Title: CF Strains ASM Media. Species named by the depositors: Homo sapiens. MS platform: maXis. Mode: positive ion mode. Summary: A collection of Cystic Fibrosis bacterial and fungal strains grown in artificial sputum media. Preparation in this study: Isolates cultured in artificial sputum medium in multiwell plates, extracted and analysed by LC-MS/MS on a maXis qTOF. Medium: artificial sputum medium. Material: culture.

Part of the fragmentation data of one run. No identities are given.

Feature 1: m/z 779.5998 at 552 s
Ion m/z	intensity
98.985	6
146.984	5
184.075	33
186.077	5
219.181	5
237.157	4
341.298	5
361.268	5
381.296	24
381.344	5
382.303	14
403.211	5
421.292	100
422.297	24
441.237	5
451.218	5
524.493	4
597.474	7

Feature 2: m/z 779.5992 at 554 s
Ion m/z	intensity
118.092	11
154.859	11
184.075	100
185.082	15
191.903	9
197.229	10
341.306	10
421.243	9
421.289	38
422.326	13
485.346	13
548.880	10
591.570	10
597.483	16
599.497	9
641.510	11
723.520	10
777.511	19

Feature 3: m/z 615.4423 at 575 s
Ion m/z	intensity
59.032	13
101.071	12
112.077	13
133.091	10
144.075	13
166.093	10
223.095	14
267.198	11
270.183	12
287.124	13
312.295	11
336.151	11
448.191	11
466.351	10
476.344	10
596.385	11
608.377	12
615.446	100

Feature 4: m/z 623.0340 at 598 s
Ion m/z	intensity
146.029	49
264.271	75
265.277	40
282.280	35
284.173	44
286.178	62
351.964	42
394.979	46
413.977	29
415.974	30
455.987	33
475.984	35
477.984	35
540.006	43
558.013	66
619.360	34
621.458	29
623.034	100

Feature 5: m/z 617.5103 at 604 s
Ion m/z	intensity
95.089	52
181.903	44
227.115	63
231.138	38
264.270	38
269.932	46
291.940	42
313.287	46
336.333	38
370.344	40
384.349	40
477.979	40
491.919	39
573.366	60
598.518	43
615.580	72
615.626	38
617.503	100

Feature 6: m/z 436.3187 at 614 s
Ion m/z	intensity
180.004	10
180.984	11
214.993	12
235.028	14
245.233	17
248.995	11
253.153	13
270.814	9
301.017	12
305.278	10
320.997	11
343.188	9
380.258	19
388.378	9
399.201	10
433.376	9
434.338	34
436.320	100

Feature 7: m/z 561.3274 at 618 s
Ion m/z	intensity
114.089	8
200.073	7
281.297	9
282.280	100
283.284	8
284.292	8
299.303	20
307.111	8
309.323	29
310.308	69
311.313	9
327.342	16
391.168	8
394.229	9
399.726	9
559.383	24
559.515	21
561.321	40

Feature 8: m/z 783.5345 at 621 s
Ion m/z	intensity
87.044	58
88.050	20
175.133	30
176.137	19
184.074	94
200.121	48
203.126	41
203.156	19
229.141	32
233.176	25
261.165	33
317.215	19
319.213	35
617.511	100
618.506	30
631.635	18
665.494	19
781.508	22

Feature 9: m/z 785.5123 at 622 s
Ion m/z	intensity
87.045	43
117.091	20
184.074	100
200.122	30
203.127	42
229.143	28
233.179	13
255.153	14
258.156	20
258.727	13
261.168	15
287.191	19
617.515	32
618.510	28
619.508	14
782.571	45
783.563	24
785.507	32

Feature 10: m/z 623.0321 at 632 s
Ion m/z	intensity
157.046	27
264.270	60
268.298	26
270.323	28
286.175	43
364.314	27
413.966	34
415.972	40
416.945	28
475.995	39
477.987	34
540.005	100
550.674	26
619.368	37
620.371	36
620.509	27
620.602	32
623.029	88

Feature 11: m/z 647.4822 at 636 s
Ion m/z	intensity
237.923	12
262.258	24
264.268	100
265.274	13
282.285	24
316.299	13
349.266	12
364.287	15
391.243	27
407.281	11
420.232	12
531.244	12
532.244	13
565.561	13
600.568	16
612.631	13
644.446	19
647.475	42

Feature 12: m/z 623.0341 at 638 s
Ion m/z	intensity
88.076	27
99.993	27
107.087	26
269.165	27
282.277	27
288.207	28
290.929	25
330.999	29
331.949	32
351.968	26
393.971	26
455.192	26
477.982	30
540.003	100
558.098	35
619.578	50
620.371	39
623.032	69

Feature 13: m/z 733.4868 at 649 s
Ion m/z	intensity
117.085	18
146.967	17
149.132	18
157.120	35
177.123	26
184.073	83
204.153	22
215.163	22
369.836	22
589.513	37
590.513	19
591.535	100
592.538	26
617.517	58
619.515	21
730.992	19
731.546	33
731.793	23

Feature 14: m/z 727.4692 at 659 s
Ion m/z	intensity
86.099	59
87.046	97
133.086	50
147.095	54
164.005	67
261.176	53
309.198	54
344.235	51
464.672	61
589.512	71
591.541	76
627.537	100
643.515	55
661.433	54
666.477	63
667.490	66
725.488	88
725.555	95

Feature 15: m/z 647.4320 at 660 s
Ion m/z	intensity
85.107	15
109.125	18
175.038	14
189.101	12
190.054	15
227.088	18
242.294	13
262.247	21
264.270	100
265.273	17
282.279	19
283.297	14
312.316	13
315.330	14
588.522	13
599.588	12
645.397	15
647.424	35

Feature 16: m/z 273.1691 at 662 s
Ion m/z	intensity
133.054	16
133.934	8
146.061	45
147.068	48
158.063	11
160.070	8
175.064	100
186.055	49
187.058	11
188.070	32
190.078	8
199.062	9
199.082	8
200.068	10
200.807	8
202.088	34
214.081	14
230.123	17

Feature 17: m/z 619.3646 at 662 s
Ion m/z	intensity
81.071	26
191.099	19
219.140	21
265.272	17
269.930	16
308.206	16
317.204	17
333.151	18
393.966	27
411.968	18
424.071	16
450.370	18
540.000	39
541.015	17
565.008	17
617.422	19
617.566	27
619.364	100

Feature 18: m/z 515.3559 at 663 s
Ion m/z	intensity
182.174	13
190.874	11
193.083	10
196.142	13
212.105	11
230.133	10
256.262	10
274.270	10
298.880	11
336.815	11
343.097	13
349.199	9
363.787	15
433.923	13
469.310	15
470.471	13
512.328	10
515.356	100

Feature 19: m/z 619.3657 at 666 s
Ion m/z	intensity
166.098	18
226.166	25
263.239	22
265.275	23
282.281	39
283.273	25
334.695	22
340.348	19
350.332	20
422.079	21
455.975	21
473.005	20
474.429	19
477.987	42
517.488	20
558.005	20
597.293	21
619.368	100

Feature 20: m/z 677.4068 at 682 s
Ion m/z	intensity
95.087	18
120.077	18
180.146	15
216.924	18
256.236	21
264.263	15
343.310	18
352.315	16
551.300	19
615.482	32
616.494	17
617.538	17
631.410	16
631.595	17
673.616	15
674.617	17
675.511	18
677.408	100

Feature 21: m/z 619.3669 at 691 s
Ion m/z	intensity
105.068	12
117.090	13
128.069	10
262.273	13
291.225	10
310.314	13
365.138	10
478.021	11
481.291	10
515.320	11
530.534	11
539.995	21
558.643	10
572.413	13
573.340	14
616.574	11
617.413	15
619.367	100

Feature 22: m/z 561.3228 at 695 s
Ion m/z	intensity
80.947	13
165.970	15
248.102	12
252.266	12
264.271	73
282.278	14
297.297	12
353.218	12
457.262	12
479.256	12
515.315	36
517.310	13
519.539	14
558.577	12
558.817	13
559.382	100
559.515	38
561.327	98

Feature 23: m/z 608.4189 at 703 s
Ion m/z	intensity
109.102	4
147.080	4
165.121	3
197.153	4
264.269	4
268.298	3
282.282	4
300.803	3
310.324	3
480.196	4
553.827	3
556.066	4
600.630	4
600.852	3
605.425	3
605.536	3
606.487	3
608.419	100

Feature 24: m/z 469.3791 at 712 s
Ion m/z	intensity
131.003	69
146.996	81
198.975	78
208.057	78
227.181	58
235.126	75
244.111	84
258.156	62
368.362	66
369.171	97
375.038	100
385.102	94
386.039	55
425.324	66
427.286	62
434.051	62
466.316	56
467.406	72

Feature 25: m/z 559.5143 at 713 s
Ion m/z	intensity
173.072	36
191.102	40
192.002	34
193.114	27
251.158	29
260.165	28
260.801	35
322.360	30
372.260	34
387.204	31
501.382	29
513.458	28
515.162	26
515.320	49
520.590	28
556.549	27
557.443	51
559.515	100

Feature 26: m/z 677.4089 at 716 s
Ion m/z	intensity
109.108	12
232.142	11
278.872	12
292.300	11
391.247	12
399.242	10
435.079	14
455.998	11
511.294	11
567.293	12
632.400	15
633.395	11
635.002	11
660.607	12
673.488	13
675.468	13
675.511	11
677.409	100

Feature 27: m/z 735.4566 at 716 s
Ion m/z	intensity
80.949	15
120.966	27
156.113	17
164.009	35
184.074	52
191.193	17
286.181	22
288.199	21
575.498	25
592.535	20
597.493	19
598.483	22
670.586	16
695.003	19
695.458	16
695.501	20
709.468	17
735.456	100

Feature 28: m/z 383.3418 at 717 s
Ion m/z	intensity
81.069	7
155.810	7
158.083	6
171.094	8
172.097	9
197.073	6
224.097	6
224.216	7
279.087	3
293.080	7
307.878	5
324.322	13
325.328	9
338.053	7
341.198	6
342.206	6
350.258	5
383.342	100

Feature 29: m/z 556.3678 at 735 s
Ion m/z	intensity
97.106	60
209.114	47
216.920	55
253.074	51
253.279	59
264.266	51
275.146	47
278.921	48
289.981	47
327.206	55
329.850	47
416.990	53
471.243	59
520.499	63
553.861	47
554.366	60
554.550	100
556.369	50

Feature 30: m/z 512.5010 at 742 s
Ion m/z	intensity
157.126	78
190.029	53
225.139	56
252.875	67
271.272	67
282.288	61
299.308	70
310.319	71
336.805	66
374.176	57
375.990	54
377.209	60
399.806	54
408.789	54
409.780	55
474.152	70
493.208	62
512.501	100

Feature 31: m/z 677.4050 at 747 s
Ion m/z	intensity
123.042	82
255.232	62
265.279	62
292.304	67
293.298	100
316.306	65
326.210	68
342.177	63
379.362	81
473.071	67
497.198	71
557.535	68
577.518	67
594.305	63
610.994	69
674.597	64
674.661	74
675.449	82

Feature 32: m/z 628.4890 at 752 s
Ion m/z	intensity
99.082	12
103.055	13
154.098	11
197.098	12
232.124	11
264.268	16
284.265	12
340.355	10
359.029	10
433.025	10
494.961	10
548.242	11
560.501	100
561.164	12
561.439	10
561.505	48
562.499	23
625.659	12

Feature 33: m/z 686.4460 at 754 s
Ion m/z	intensity
87.044	12
119.083	11
164.010	12
198.056	14
304.265	12
376.294	13
432.710	14
466.530	12
542.500	10
549.491	11
560.500	100
561.509	35
562.504	11
562.537	12
649.555	14
680.360	12
683.428	12
683.594	11

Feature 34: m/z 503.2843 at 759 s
Ion m/z	intensity
109.106	15
117.960	13
140.910	12
188.157	8
200.230	14
264.263	9
283.250	11
341.192	9
399.229	7
400.247	11
457.217	9
457.282	11
458.275	10
459.289	8
463.349	9
484.430	12
501.354	10
503.284	100

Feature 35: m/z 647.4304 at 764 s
Ion m/z	intensity
49.965	11
93.068	11
98.105	12
133.107	10
139.113	10
140.069	12
204.861	10
215.772	11
252.269	12
264.269	100
282.277	41
292.301	10
320.271	11
489.493	11
628.542	10
631.616	17
645.520	10
647.438	10

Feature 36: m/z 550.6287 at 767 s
Ion m/z	intensity
88.045	11
184.073	12
234.989	11
263.204	10
287.697	8
288.198	22
288.235	13
289.197	10
299.351	9
313.183	14
316.232	14
402.258	12
492.581	11
500.492	14
530.525	12
547.513	11
548.057	10
550.628	100

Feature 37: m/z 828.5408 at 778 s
Ion m/z	intensity
93.066	10
120.962	9
124.088	14
145.827	10
163.117	8
164.093	10
164.996	8
165.115	28
166.097	100
167.101	19
426.427	8
535.084	8
551.355	9
607.390	9
685.442	15
760.479	12
810.788	9
828.536	10

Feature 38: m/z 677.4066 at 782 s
Ion m/z	intensity
264.262	11
292.294	6
439.080	6
439.207	10
440.205	8
467.728	6
495.014	7
495.264	61
496.268	6
551.326	100
552.329	14
595.439	6
607.391	70
607.477	11
607.955	6
608.395	20
663.449	47
677.406	33

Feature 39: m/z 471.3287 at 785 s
Ion m/z	intensity
82.945	9
152.997	11
206.892	13
208.884	9
219.045	12
238.122	12
256.268	9
296.202	11
301.128	8
312.334	12
327.069	8
327.205	9
343.822	13
425.287	10
427.380	11
435.336	8
469.458	12
471.324	100

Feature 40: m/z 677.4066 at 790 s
Ion m/z	intensity
200.959	11
332.832	12
383.193	13
395.299	13
439.207	30
495.265	56
496.269	19
538.387	11
551.329	100
552.326	33
555.209	11
607.387	67
607.491	11
608.393	25
663.455	61
664.452	44
673.636	12
677.409	52

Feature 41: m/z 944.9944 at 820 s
Ion m/z	intensity
131.003	53
220.861	48
301.942	54
312.903	59
402.948	95
477.768	52
592.445	58
597.454	86
660.830	56
661.290	48
681.288	54
696.633	53
722.974	100
777.123	65
777.438	77
845.100	60
850.512	51
922.013	69
